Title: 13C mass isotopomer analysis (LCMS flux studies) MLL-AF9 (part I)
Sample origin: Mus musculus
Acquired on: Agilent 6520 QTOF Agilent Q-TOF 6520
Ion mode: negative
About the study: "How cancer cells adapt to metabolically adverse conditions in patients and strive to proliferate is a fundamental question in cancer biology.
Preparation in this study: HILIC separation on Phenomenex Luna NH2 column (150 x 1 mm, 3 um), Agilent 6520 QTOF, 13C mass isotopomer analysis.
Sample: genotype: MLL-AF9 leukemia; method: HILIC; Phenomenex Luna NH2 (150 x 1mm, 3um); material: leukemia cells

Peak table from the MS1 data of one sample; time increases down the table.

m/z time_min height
893.493 10.58 2.1e3
288.068 10.58 1.9e3
793.566 10.58 1.8e3
389.119 10.58 1.7e3
769.534 10.60 1.9e3
598.534 10.60 1.8e3
432.120 10.60 1.4e3
261.056 10.61 2.2e3
723.509 10.61 1.5e3
205.081 10.61 1.5e3
111.009 10.63 1.8e3
374.118 10.63 1.6e3
216.128 10.63 1.2e3
134.894 10.65 2.4e3
210.998 10.65 1.5e3
797.525 10.65 1.3e3
945.510 10.66 1.3e3
772.515 10.70 1.3e3
330.128 10.71 1.3e3
249.029 10.73 5.6e3
599.231 10.73 1.5e3
919.508 10.73 1.5e3
188.075 10.73 1.4e3
235.180 10.75 2.0e3
894.492 10.75 1.4e3
304.068 10.75 1.3e3
599.241 10.75 1.2e3
289.058 10.78 1.6e3
188.073 10.80 1.2e3
314.902 10.85 1.3e3
758.417 10.88 4.2e3
334.127 10.88 1.5e3
598.539 10.90 1.7e3
176.982 10.90 1.4e3
129.090 10.93 1.3e3
154.879 10.95 1.3e3
332.079 10.95 1.2e3
775.903 10.98 4.4e3
118.969 10.98 2.6e3
152.030 10.98 1.7e3
